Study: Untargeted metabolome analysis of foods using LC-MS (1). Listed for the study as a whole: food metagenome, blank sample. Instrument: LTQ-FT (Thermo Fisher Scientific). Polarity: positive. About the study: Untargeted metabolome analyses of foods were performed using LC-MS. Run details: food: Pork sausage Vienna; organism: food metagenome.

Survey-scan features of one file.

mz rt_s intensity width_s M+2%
464.314 6013 1.4e4 43 -
301.274 6015 3.5e4 9 -
394.353 6016 3.2e4 14 -
669.390 6016 3.0e4 14 -
614.484 6016 1.6e4 19 -
380.337 6018 3.1e4 14 -
363.310 6018 2.9e4 12 -
385.292 6018 2.2e4 10 -
621.303 6018 1.5e4 36 -
570.457 6019 2.0e4 36 -
522.321 6019 1.5e4 10 -
276.232 6021 4.2e4 14 -
882.433 6021 2.5e4 14 16
798.565 6023 2.8e4 107 -
319.284 6023 2.1e4 11 -
341.266 6023 1.8e4 12 -
655.374 6023 1.6e4 19 -
490.329 6023 1.5e4 23 -
350.326 6025 2.1e4 12 -
747.393 6025 1.6e4 16 -
336.311 6025 1.5e4 9 -
658.385 6027 1.5e4 13 -
740.402 6028 4.0e4 13 -
327.271 6028 2.1e4 18 -
526.431 6028 1.9e4 31 -
279.232 6030 2.2e4 11 -
364.321 6030 1.8e4 11 -
340.285 6032 2.5e4 13 -
799.568 6032 1.5e4 60 -
746.391 6034 3.9e4 20 13
753.304 6034 2.3e4 18 -
828.407 6034 1.6e4 18 -
732.374 6036 9.2e4 18 12
750.583 6037 1.6e4 22 -
499.328 6042 2.5e4 13 -
490.329 6042 1.5e4 42 -
265.235 6044 6.6e4 6 -
649.494 6047 4.2e4 10 -
417.311 6047 2.0e4 10 -
662.497 6051 1.7e4 7 -
661.493 6052 2.3e4 12 -
252.232 6056 2.1e4 12 -
452.243 6056 2.1e4 14 -
645.463 6058 3.4e4 12 -
779.498 6058 1.9e4 9 -
653.572 6060 2.6e4 17 -
546.355 6060 2.5e4 105 -
286.144 6060 1.8e4 29 -
404.220 6060 1.8e4 15 -
398.232 6060 1.6e4 11 -
1250.147 6060 1.5e4 10 50
643.587 6061 8.7e4 15 8
937.862 6061 4.7e4 10 24
750.583 6061 1.8e4 17 -
439.301 6061 1.6e4 29 -
495.297 6063 6.4e4 15 -
329.305 6063 2.4e4 8 -
610.184 6063 2.3e4 19 -
952.844 6063 2.1e4 19 25
440.267 6063 1.5e4 17 -
653.358 6065 3.8e4 11 -
280.263 6065 2.8e4 7 -
327.271 6065 2.2e4 14 -
753.484 6069 2.3e4 10 -
623.250 6071 2.6e4 13 -
849.444 6071 2.3e4 11 -
327.271 6072 1.8e4 18 -
743.499 6076 2.3e4 12 -
403.296 6076 1.7e4 13 -
453.311 6078 3.4e4 12 -
485.312 6078 2.8e4 15 -
793.516 6078 2.4e4 12 -
287.258 6078 1.6e4 5 -
423.272 6079 4.6e4 15 -
535.328 6079 3.7e4 14 -
330.279 6079 2.4e4 15 -
908.450 6081 1.6e4 19 -
592.548 6083 7.4e4 23 -
476.316 6083 4.5e4 14 -
286.143 6083 1.9e4 14 -
269.247 6085 2.7e4 8 -
396.253 6086 3.0e4 7 -
599.543 6088 5.4e4 12 -
610.184 6088 3.4e4 58 -
267.268 6088 2.6e4 10 -
640.559 6088 2.0e4 21 -
674.480 6088 2.0e4 86 -
935.865 6088 1.5e4 12 -
1264.128 6090 2.9e4 22 -
496.340 6090 2.6e4 22 -
560.755 6090 2.0e4 81 -
960.824 6090 2.0e4 12 -
688.572 6090 1.7e4 15 -
428.316 6091 5.4e4 10 -
740.601 6091 2.9e4 10 -
946.845 6091 2.9e4 12 -
706.584 6091 2.5e4 21 -
653.536 6091 2.4e4 31 -
327.289 6091 2.0e4 12 -
624.200 6091 2.0e4 41 -
